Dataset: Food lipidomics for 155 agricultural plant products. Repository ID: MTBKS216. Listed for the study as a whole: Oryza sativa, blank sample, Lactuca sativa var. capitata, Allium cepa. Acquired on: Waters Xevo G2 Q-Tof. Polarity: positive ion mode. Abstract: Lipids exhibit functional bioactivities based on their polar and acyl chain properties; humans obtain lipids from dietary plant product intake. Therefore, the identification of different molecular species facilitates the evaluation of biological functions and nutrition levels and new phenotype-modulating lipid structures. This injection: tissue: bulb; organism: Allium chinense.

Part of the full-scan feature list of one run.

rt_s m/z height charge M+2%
368 693.516 3.0e2 - -
369 759.573 7.0e2 - -
369 392.292 5.0e2 - -
369 338.341 4.7e2 - -
369 673.472 4.0e2 - -
369 717.514 3.8e2 - -
370 783.563 6.7e2 - -
370 906.752 5.4e2 - -
370 691.524 3.6e2 - -
370 889.725 3.6e2 - -
370 815.649 2.8e2 - -
371 1197.876 9.4e2 - -
371 711.668 7.6e2 - -
371 798.669 5.3e2 - -
371 816.671 4.9e2 - -
371 861.716 4.7e2 - -
371 761.587 3.6e2 - -
372 692.525 7.1e2 - -
372 714.484 6.9e2 - -
372 784.581 6.4e2 - -
372 419.312 5.5e2 - -
372 301.219 5.4e2 - -
372 862.719 4.4e2 - -
373 1196.889 9.1e2 - -
373 888.730 7.9e2 - -
373 853.627 7.9e2 1 -
373 861.733 5.5e2 - -
373 903.762 4.7e2 - -
373 890.717 3.3e2 - -
373 692.504 6.1e2 - -
373 906.738 5.8e2 - -
373 902.758 4.9e2 - -
373 717.522 3.4e2 - -
374 903.733 5.7e2 1 -
374 183.149 3.9e2 - -
375 785.573 3.6e2 - -
375 900.736 2.9e2 - -
376 188.957 7.0e2 - -
376 125.108 4.5e2 - -
376 427.382 4.2e2 - -
376 392.286 6.5e2 - -
376 715.500 5.4e2 - -
376 873.737 4.1e2 - -
377 872.697 8.6e2 - -
377 900.755 5.6e2 1 -
377 167.032 4.5e2 - -
377 786.592 2.9e2 - -
377 759.572 9.2e2 - -
377 782.575 7.1e2 - -
377 171.148 5.5e2 - -
377 697.488 3.3e2 - -
377 209.085 4.9e2 - -
377 715.518 4.7e2 - -
377 151.126 4.0e2 - -
377 891.713 3.1e2 - -
378 169.132 6.8e2 - -
378 879.643 5.4e2 - -
378 760.581 3.4e2 - -
378 397.382 9.1e2 - -
378 843.658 8.1e2 - -
378 338.336 4.4e2 - -
378 865.698 4.4e2 - -
378 928.741 4.2e2 - -
379 301.219 4.8e2 - -
379 427.309 3.6e2 - -
379 872.740 3.5e2 - -
379 846.716 6.6e2 - -
379 720.672 4.1e2 - -
379 183.152 3.0e2 - -
379 118.086 2.9e2 - -
379 690.513 8.2e2 1 53
379 873.591 6.7e2 - -
379 842.654 6.9e2 - -
379 929.750 4.6e2 - -
379 900.763 4.4e2 - -
380 575.505 8.4e2 - -
380 576.510 6.6e2 - -
380 695.457 3.7e2 - -
380 861.741 3.1e2 - -
380 846.729 4.7e2 - -
380 759.576 4.6e2 - -
380 856.661 4.2e2 - -
380 398.388 4.1e2 - -
380 712.701 3.6e2 - -
380 930.767 3.3e2 - -
381 830.654 6.8e2 - -
381 716.518 5.5e2 - -
381 697.467 5.2e2 - -
381 865.672 3.7e2 - -
381 928.765 6.6e2 - -
381 718.540 3.4e2 - -
381 118.084 3.2e2 - -
381 605.565 2.9e2 - -
381 712.675 8.7e2 - -
381 783.566 3.6e2 - -
381 450.351 3.3e2 - -
381 846.700 7.9e2 - -
381 427.372 5.3e2 - -
381 831.658 3.8e2 1 -
382 137.108 4.8e2 - -
